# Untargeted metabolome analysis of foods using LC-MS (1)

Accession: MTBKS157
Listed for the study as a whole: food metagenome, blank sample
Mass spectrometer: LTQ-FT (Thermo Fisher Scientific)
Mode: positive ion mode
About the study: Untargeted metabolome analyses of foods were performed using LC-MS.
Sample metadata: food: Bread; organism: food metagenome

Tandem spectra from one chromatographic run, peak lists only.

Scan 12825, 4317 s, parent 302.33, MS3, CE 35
284.349,100.0%  266.415,4.1%

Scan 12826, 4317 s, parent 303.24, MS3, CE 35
285.329,100.0%  284.337,12.1%

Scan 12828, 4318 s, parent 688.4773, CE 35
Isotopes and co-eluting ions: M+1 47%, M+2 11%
302.272,100.0%  303.239,17.2%  284.267,14.9%

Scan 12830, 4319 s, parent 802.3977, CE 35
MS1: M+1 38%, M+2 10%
556.287,100.0%  784.261,97.9%  766.266,57.6%  586.310,28.9%  538.430,14.5%  604.325,9.5%  748.174,8.7%  622.159,8.2%  568.479,4.8%  640.427,4.3%  478.215,4.0%

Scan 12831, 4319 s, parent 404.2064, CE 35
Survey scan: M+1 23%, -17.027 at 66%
387.121,100.0%  355.215,6.5%

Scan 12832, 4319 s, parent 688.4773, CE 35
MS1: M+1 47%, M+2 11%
303.279,100.0%  302.272,93.5%  304.329,20.9%  285.347,18.1%  284.354,12.5%

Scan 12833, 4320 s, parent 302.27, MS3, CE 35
284.266,100.0%  266.396,4.7%

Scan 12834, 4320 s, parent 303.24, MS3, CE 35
284.237,100.0%  285.316,84.5%  267.447,4.5%

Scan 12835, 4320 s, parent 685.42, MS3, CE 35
502.598,100.0%  626.403,65.2%  264.378,14.1%

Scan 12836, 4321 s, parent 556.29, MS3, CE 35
538.372,100.0%  337.342,29.2%  220.032,12.5%

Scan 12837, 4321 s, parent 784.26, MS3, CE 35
556.341,100.0%  766.229,65.5%  538.399,40.1%  586.422,33.9%  748.126,20.0%  603.964,9.0%  604.573,8.4%  478.378,7.6%  622.196,5.6%  567.804,4.7%  337.444,4.3%  350.187,4.0%

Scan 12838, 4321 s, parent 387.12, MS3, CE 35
280.905,100.0%  262.933,70.0%  126.868,43.2%  265.163,34.8%  369.235,31.5%  144.998,13.5%  283.152,12.2%  118.834,10.9%  136.910,9.9%  150.910,8.2%  233.267,7.9%  214.373,7.3%  228.966,6.5%  223.074,5.7%  245.074,5.4%  157.206,4.4%  203.065,3.2%

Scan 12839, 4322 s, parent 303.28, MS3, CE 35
285.347,100.0%  267.546,4.2%

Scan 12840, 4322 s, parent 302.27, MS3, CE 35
284.297,100.0%  266.355,3.9%

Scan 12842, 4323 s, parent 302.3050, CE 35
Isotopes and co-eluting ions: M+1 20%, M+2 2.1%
284.276,100.0%  266.332,3.5%

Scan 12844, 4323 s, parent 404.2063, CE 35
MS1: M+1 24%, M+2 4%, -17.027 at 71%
387.090,100.0%

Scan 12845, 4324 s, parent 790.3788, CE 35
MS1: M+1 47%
604.536,100.0%  603.647,14.1%  605.748,3.5%

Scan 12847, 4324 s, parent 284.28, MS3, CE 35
266.311,100.0%  254.396,41.2%  94.975,11.4%  267.267,11.3%  109.059,9.0%  111.018,5.4%  123.010,4.6%  249.275,4.3%  96.973,4.3%  136.962,3.5%

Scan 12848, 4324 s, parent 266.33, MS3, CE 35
97.017,100.0%  212.243,70.4%  118.999,54.6%  137.093,30.6%  94.945,19.9%  123.352,18.8%  84.109,15.2%  80.960,14.0%  109.295,14.0%

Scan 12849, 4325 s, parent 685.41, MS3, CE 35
626.497,100.0%  502.675,15.3%  264.370,8.2%  516.638,5.5%

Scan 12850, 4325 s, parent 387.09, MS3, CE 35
281.097,100.0%  263.033,54.1%  127.000,25.9%  369.242,23.9%  118.899,17.1%  265.180,16.6%  233.287,9.5%  245.163,8.2%  144.987,7.5%  136.867,6.1%  203.206,4.9%  326.356,3.9%

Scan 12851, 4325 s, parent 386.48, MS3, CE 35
232.398,100.0%  326.557,54.9%  340.373,51.4%  262.720,24.3%  157.308,19.2%  126.903,16.8%  202.398,16.4%  119.215,10.9%

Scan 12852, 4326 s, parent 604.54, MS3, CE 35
266.377,100.0%  246.122,76.7%  263.304,56.2%  264.124,44.8%  335.336,36.2%  547.349,25.4%  192.486,20.5%  530.886,16.3%  320.364,15.5%  530.002,14.8%  210.217,14.6%  339.430,14.1%  237.345,13.8%  268.151,11.8%  267.213,10.3%  248.424,10.1%  245.170,5.9%

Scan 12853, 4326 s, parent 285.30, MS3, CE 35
267.273,100.0%  255.314,41.3%  268.331,9.5%  94.939,7.5%  108.952,7.1%  124.119,4.4%  96.928,4.0%  241.419,3.1%  137.007,3.0%

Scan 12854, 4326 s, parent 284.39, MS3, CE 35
266.326,100.0%  267.442,54.5%  254.456,49.6%  108.968,16.5%  94.992,9.1%  122.857,9.1%  82.974,7.2%  96.860,6.8%  110.988,6.3%  249.290,6.2%  84.119,4.2%  151.061,3.8%  80.704,3.6%

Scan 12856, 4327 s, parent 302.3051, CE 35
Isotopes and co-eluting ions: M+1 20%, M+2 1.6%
284.272,100.0%  266.326,4.7%

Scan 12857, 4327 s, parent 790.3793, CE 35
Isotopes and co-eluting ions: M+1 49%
604.594,100.0%  603.927,28.7%  605.699,7.3%

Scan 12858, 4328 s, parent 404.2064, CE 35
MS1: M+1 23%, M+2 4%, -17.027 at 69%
387.129,100.0%

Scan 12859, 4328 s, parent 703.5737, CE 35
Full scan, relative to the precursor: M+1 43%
685.478,100.0%  686.566,15.5%  626.161,3.7%

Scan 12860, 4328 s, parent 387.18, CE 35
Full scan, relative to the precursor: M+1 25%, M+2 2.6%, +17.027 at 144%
281.113,100.0%  263.008,61.7%  265.158,34.9%  126.983,32.3%  369.272,27.3%  233.048,16.6%  118.983,15.4%  245.109,15.4%  144.907,7.5%  172.856,7.0%  202.956,5.9%  137.087,3.9%

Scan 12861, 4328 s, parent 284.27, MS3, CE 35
266.297,100.0%  254.378,48.6%  267.257,11.8%  109.052,10.8%  95.018,8.9%  122.981,7.1%  111.008,6.3%  97.076,5.5%  249.196,4.2%  136.883,3.1%

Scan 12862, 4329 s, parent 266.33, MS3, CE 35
230.276,100.0%  110.887,99.0%  80.972,91.1%  93.190,82.2%  122.834,60.6%  94.620,58.4%  137.039,51.9%  184.281,28.5%  212.085,25.6%

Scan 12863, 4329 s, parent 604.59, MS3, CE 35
530.655,100.0%  248.446,86.3%  304.397,61.4%  267.098,46.4%  263.516,46.0%  266.403,44.8%  206.086,43.0%  339.541,34.2%  591.716,32.0%  320.607,29.6%  548.431,26.3%  246.276,24.5%  175.105,19.7%  188.309,18.4%  265.414,17.1%  342.345,15.8%  518.481,14.8%

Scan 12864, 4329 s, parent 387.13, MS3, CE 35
281.074,100.0%  262.933,64.3%  126.965,20.1%  265.190,19.1%  233.067,15.7%  368.960,12.5%  203.099,10.4%  118.930,9.9%  137.089,8.9%  245.018,8.7%  353.253,5.9%  144.824,3.8%  172.898,3.3%  283.357,3.3%  344.386,3.1%

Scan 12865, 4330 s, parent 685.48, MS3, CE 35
626.448,100.0%  502.473,24.0%  667.554,10.4%  639.973,5.8%  298.877,4.3%  618.102,3.8%  278.687,3.5%  263.758,3.5%  642.292,3.0%

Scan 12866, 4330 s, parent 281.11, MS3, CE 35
263.086,100.0%  119.102,37.7%  96.912,25.6%  144.913,16.9%  137.028,14.4%  126.866,10.7%  214.811,10.5%  108.971,5.2%

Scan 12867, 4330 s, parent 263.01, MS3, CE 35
245.002,100.0%  232.986,38.0%  118.967,25.1%  136.842,14.4%  126.906,12.4%  109.265,4.8%

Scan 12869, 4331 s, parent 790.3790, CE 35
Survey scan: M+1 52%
604.597,100.0%  603.703,16.3%

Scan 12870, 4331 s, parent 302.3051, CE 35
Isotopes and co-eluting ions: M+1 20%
284.255,100.0%  266.310,4.5%

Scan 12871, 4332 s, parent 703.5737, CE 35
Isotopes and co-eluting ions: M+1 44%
685.576,100.0%  686.446,72.5%  645.611,20.5%  520.795,16.4%  660.472,8.1%  563.191,7.2%  413.884,7.1%  302.360,6.8%  627.740,6.6%  362.669,5.4%  246.254,4.3%

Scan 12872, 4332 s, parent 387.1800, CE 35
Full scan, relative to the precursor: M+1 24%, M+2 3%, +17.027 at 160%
281.085,100.0%  263.026,65.0%  265.039,24.3%  127.020,22.5%  232.935,22.3%  369.226,21.2%  245.060,15.5%  118.983,14.7%  144.863,7.2%  202.981,5.9%  137.047,3.9%  185.046,3.1%

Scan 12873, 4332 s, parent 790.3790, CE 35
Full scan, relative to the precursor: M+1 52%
605.551,100.0%  604.460,26.7%  600.242,11.9%  621.379,8.5%  603.335,7.5%  497.298,6.0%  718.608,5.4%  459.331,5.3%  405.227,4.5%  637.714,4.5%  612.937,3.9%  493.318,3.4%  655.091,3.1%

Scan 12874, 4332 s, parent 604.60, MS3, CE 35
266.304,100.0%  200.052,36.4%  265.379,33.7%  248.176,32.0%  204.283,27.1%  194.284,27.1%  246.795,25.2%  371.019,18.0%  319.307,16.9%  336.290,15.6%  249.305,13.8%  530.608,9.2%  187.196,7.4%

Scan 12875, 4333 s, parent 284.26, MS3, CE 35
266.314,100.0%  254.233,59.0%  267.361,8.8%  95.008,8.5%  109.074,8.4%  122.967,6.2%  110.882,5.2%  96.890,4.8%

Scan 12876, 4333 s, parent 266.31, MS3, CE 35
212.267,100.0%  154.214,49.0%  170.270,43.3%

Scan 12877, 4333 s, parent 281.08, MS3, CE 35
263.120,100.0%  118.888,62.3%  126.967,22.4%  214.766,16.8%  96.870,14.9%  144.921,12.4%  245.099,12.2%  262.469,10.5%  233.038,7.9%

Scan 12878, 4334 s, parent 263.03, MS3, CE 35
245.003,100.0%  232.976,52.2%  119.023,47.8%  109.054,11.1%  126.419,7.3%

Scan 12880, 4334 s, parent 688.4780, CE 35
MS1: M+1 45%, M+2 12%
302.349,100.0%  284.345,13.0%

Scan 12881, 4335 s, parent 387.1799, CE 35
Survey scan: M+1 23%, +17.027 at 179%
281.091,100.0%  263.077,60.4%  126.908,29.2%  265.073,28.8%  369.075,18.1%  232.958,12.5%  245.031,11.6%  118.956,10.0%  144.964,8.3%  202.999,6.4%  136.926,4.0%  223.119,3.1%

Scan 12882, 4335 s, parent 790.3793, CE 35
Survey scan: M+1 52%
605.534,100.0%  604.643,42.8%  779.940,33.1%  553.196,24.3%  629.907,22.8%  755.323,21.3%  639.493,21.3%  773.468,21.2%  772.745,12.5%  692.748,10.1%  351.365,10.0%  641.485,10.0%  756.270,9.8%  606.780,9.5%  555.632,8.5%  376.158,8.0%  568.211,7.5%  731.213,7.2%  754.621,7.2%  251.272,7.2%  678.688,6.9%  399.135,6.7%

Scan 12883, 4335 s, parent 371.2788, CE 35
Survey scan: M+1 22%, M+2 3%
353.256,100.0%  279.198,33.3%  261.272,7.6%  243.197,4.6%  335.402,3.4%

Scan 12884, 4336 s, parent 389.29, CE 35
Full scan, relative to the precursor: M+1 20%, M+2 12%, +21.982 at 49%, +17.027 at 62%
371.434,100.0%  370.727,42.4%  283.133,34.2%  353.049,20.8%  223.205,17.2%  311.136,9.9%  267.115,9.9%  282.065,9.7%  265.256,8.8%  284.936,8.4%  127.128,7.9%  220.178,7.6%  343.956,7.3%  261.269,6.2%  372.211,6.2%  297.313,5.5%  274.256,5.3%  277.257,4.7%  362.394,4.4%  259.198,4.1%  266.248,4.0%  335.294,3.7%

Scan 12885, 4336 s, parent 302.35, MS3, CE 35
284.259,100.0%  266.341,5.2%

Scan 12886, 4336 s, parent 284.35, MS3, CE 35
266.421,100.0%  254.432,53.4%  97.149,22.0%  122.961,14.2%  212.062,9.6%  136.945,7.9%  108.703,7.3%  83.137,6.1%

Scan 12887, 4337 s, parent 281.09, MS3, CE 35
262.935,100.0%  118.891,22.9%  126.826,18.2%  144.941,15.5%  214.706,14.1%  137.163,8.0%  209.624,7.9%  84.974,5.2%  108.960,4.9%  233.236,3.4%  244.559,3.3%  96.914,3.2%

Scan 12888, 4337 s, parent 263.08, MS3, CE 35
245.122,100.0%  233.100,39.0%  118.919,37.1%  102.378,9.3%

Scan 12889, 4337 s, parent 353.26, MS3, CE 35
279.299,100.0%  261.257,37.1%  243.205,21.9%  163.151,6.7%  233.157,5.3%  297.333,5.1%  335.364,4.1%  147.060,3.9%  172.979,3.4%

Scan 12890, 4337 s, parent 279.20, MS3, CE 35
261.167,100.0%  243.228,38.4%  209.221,28.1%  163.106,27.2%  149.037,18.9%  146.967,16.3%  151.071,14.4%  159.137,11.9%  173.232,11.8%  92.996,11.3%  191.091,10.9%  219.041,10.2%  109.083,10.0%  200.990,10.0%  137.051,9.4%  107.010,9.3%  165.139,8.3%  177.295,7.5%  130.966,7.3%  133.029,6.9%  113.059,6.6%  119.109,6.5%

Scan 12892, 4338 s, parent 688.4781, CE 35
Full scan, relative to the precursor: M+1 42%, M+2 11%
302.270,100.0%  284.376,14.6%

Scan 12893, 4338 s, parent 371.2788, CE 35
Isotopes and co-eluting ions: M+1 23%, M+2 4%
353.227,100.0%  279.296,33.8%  261.219,9.2%  243.260,4.2%
